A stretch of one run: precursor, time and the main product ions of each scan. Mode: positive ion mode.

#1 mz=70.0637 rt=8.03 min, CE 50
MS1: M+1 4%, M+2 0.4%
70.0651:100 43.0542:1 68.0493:1

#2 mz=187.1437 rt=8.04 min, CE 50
70.0651:100

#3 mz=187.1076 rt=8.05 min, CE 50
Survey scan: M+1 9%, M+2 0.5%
70.0651:100 187.1074:4

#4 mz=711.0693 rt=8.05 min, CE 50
228.4314:100 228.3987:61 437.8484:20 473.1467:17 221.5232:16 75.5035:16 98.3873:14

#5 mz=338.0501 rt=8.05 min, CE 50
70.0651:100 119.9629:79 246.9497:77 77.9909:73

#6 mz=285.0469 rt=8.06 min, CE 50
140.1436:100 84.0809:40 70.0654:32 90.0679:28

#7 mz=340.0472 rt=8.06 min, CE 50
110.0715:100 70.0652:84 181.1344:70 327.3081:45 50.0734:39

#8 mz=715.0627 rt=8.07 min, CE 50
228.4174:100 228.5422:15 97.3034:14 487.6223:14

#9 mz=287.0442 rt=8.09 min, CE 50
142.0866:100 70.0651:83 199.9706:76 84.0805:68 62.0920:61 88.0245:51

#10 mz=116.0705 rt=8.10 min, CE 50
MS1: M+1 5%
70.0651:100 116.0706:22

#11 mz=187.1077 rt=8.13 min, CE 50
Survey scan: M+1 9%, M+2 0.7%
70.0651:100 187.1075:4

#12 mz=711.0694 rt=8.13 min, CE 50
228.4290:100 228.3987:52 242.2813:24 79.5962:21 342.9911:20

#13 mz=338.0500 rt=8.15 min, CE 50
84.0807:100 70.0651:42 74.0595:39 198.8164:30

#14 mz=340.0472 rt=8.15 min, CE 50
110.0711:100 228.4056:64 181.1331:29 166.4060:19 94.9724:18 87.4809:17

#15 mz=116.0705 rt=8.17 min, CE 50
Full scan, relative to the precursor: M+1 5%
70.0651:100 116.0706:22

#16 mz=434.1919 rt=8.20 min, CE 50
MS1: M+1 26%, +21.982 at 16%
84.0810:100 91.0543:94 302.1894:67 120.0809:54 156.8979:53

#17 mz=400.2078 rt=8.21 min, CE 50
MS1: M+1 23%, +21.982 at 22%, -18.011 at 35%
80.9480:100 293.2359:21 341.8111:18 121.0599:16

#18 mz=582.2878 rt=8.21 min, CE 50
228.4179:100 185.6611:17 118.6582:12 82.2064:12 103.1511:11 110.1119:11

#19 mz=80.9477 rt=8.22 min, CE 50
80.9478:100 60.9864:1 67.7066:1

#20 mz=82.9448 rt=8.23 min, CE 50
82.9448:100 50.3447:2 69.0744:2 51.3172:2 77.3305:2

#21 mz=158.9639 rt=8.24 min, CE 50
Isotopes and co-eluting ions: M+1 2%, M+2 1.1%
90.9766:100

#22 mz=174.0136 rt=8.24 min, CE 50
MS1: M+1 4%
174.0140:100 75.6894:18 80.5844:15 42.7421:15 49.2950:14 57.9000:13 79.8593:13

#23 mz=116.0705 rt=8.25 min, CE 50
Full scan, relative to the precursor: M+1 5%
70.0651:100 116.0706:23

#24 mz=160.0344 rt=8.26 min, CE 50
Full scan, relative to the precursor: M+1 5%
160.0344:100 90.9771:6 91.9805:6 127.8326:5

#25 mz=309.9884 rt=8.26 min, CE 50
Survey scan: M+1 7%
174.0138:100 195.9962:19 228.4169:16 51.3941:4 142.2367:4 104.3090:3 85.2526:3 141.6096:3 60.1850:3

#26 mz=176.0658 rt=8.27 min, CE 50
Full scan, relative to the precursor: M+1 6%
176.0661:100 55.3073:16 41.7904:16 54.5431:15 63.4919:14 74.4496:14 79.5886:13

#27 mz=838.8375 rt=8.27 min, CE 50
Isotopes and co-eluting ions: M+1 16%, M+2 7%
226.9516:100 90.9766:81 158.9641:41 362.9269:7 100.1157:2

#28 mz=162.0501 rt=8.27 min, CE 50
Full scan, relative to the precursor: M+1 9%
162.0505:100 58.0052:24

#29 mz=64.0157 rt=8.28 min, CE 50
64.0158:100 59.8449:96 41.4108:86 56.7340:83 55.6903:82

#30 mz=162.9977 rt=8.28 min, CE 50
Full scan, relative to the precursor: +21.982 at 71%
62.9816:100 47.7545:31 43.4462:27 48.9807:26 83.6532:26 41.5659:25

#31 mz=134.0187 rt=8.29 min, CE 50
134.0185:100 72.4186:27 63.1225:26 47.5552:26 43.5483:25

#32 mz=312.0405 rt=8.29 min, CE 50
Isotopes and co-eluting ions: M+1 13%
176.0655:100 228.4287:26 228.3985:14 157.6369:10 84.1649:9 222.3864:9 125.1531:9 97.2224:8 152.8070:8 147.5654:8

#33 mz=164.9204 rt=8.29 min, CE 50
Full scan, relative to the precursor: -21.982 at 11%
164.9210:100 123.0443:75 95.0492:64 119.0493:33 57.9398:29

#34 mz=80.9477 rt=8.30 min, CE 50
80.9477:100 59.5534:1

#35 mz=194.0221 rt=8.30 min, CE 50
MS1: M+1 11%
194.0232:100 105.0700:73 60.8639:72 71.4064:72

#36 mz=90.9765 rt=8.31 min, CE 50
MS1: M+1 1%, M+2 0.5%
90.9763:100 43.7088:23 42.7180:20 88.0747:20 80.1375:18

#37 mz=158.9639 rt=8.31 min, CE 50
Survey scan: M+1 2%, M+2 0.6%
90.9766:100

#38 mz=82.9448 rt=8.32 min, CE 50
82.9448:100 83.0603:11

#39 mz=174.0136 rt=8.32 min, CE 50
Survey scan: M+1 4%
174.0146:100 52.8193:70 58.3144:66 118.7253:62 96.8533:56

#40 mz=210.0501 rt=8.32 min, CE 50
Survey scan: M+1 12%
210.0509:100 121.0645:22 203.0923:21 105.0756:21

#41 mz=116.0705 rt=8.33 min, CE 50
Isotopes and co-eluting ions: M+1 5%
70.0650:100 116.0705:23

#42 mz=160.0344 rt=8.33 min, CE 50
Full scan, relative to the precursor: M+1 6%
160.0345:100 90.9766:7 48.0516:6 41.9188:5

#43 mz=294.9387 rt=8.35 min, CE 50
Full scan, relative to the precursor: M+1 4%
90.9767:100 120.0803:47 93.8686:32

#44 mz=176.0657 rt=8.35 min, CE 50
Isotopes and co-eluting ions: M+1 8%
176.0657:100 74.4751:23 56.6357:21

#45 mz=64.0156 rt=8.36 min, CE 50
64.0157:100 61.5503:75

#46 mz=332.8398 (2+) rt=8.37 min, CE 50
91.0541:100 80.9477:67 240.2696:32 228.4207:17 90.9765:7 372.3770:7 140.1427:7 176.5873:6 92.0577:6 254.1943:6 192.9171:6 91.4277:5 72.4314:5 88.0918:5

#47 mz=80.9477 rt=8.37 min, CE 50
80.9478:100 41.5880:1 42.9962:1

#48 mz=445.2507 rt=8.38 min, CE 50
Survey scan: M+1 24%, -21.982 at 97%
445.2506:100 176.0656:54 327.0910:22 62.9817:21 175.0817:17 272.1349:16 264.1793:13 82.9449:11 80.9480:9 250.1528:9 195.9959:7 186.0501:7 401.2595:7 104.0578:6

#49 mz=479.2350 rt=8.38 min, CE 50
80.9478:100 479.2357:70 90.9768:37 210.0503:31 216.9219:19 175.0821:18 62.9817:15 71.9822:10 456.3994:8 102.9442:8

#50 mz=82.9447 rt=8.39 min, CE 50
82.9448:100 42.0338:2

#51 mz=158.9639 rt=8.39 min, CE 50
90.9767:100 147.9126:5 140.3910:5 46.1003:5

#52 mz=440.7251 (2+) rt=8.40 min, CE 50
228.4245:100 245.1138:42 196.8666:30 295.9051:23 127.0413:20 374.5330:19 151.3326:18 198.8631:18

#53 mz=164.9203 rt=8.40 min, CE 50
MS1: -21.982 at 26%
164.9203:100 123.0445:57 95.0495:47 119.0494:47 91.0543:19 108.9593:19 40.0450:19

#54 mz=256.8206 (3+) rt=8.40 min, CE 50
80.9478:100 82.9449:33 228.4042:29 98.0964:25 228.4366:17 98.0602:15 126.0551:6 140.9033:4 112.1120:3 340.2272:3 95.0377:3 363.7254:3 102.9053:3

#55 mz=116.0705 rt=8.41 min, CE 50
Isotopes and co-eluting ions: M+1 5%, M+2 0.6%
70.0650:100 116.0705:21

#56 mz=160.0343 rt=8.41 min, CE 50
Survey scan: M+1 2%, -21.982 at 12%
160.0344:100 123.8987:16 145.1098:16 41.0504:14

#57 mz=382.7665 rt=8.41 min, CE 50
80.9478:100 228.4267:47 82.9448:28 55.2906:6 157.5210:6 93.7034:6 62.0486:5 67.7128:5

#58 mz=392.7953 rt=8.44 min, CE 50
80.9477:100 82.9448:37 228.4274:22 145.3040:7 267.5088:7 89.2300:6 314.9607:6 109.8216:6

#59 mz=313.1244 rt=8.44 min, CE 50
313.1247:100 62.9816:52 80.9478:35 232.0800:27 176.0660:16 296.0500:11 165.1009:9 117.0031:7 116.9925:6

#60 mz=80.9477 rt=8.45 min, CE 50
80.9477:100 48.7894:1 47.6379:1

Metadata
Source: Escherichia coli
Mass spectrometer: Thermo Orbitrap Exploris 240
Strain: clinical isolate
Material: culture supernatant
Time: 0 h
Treatment: untreated growth control
Dataset: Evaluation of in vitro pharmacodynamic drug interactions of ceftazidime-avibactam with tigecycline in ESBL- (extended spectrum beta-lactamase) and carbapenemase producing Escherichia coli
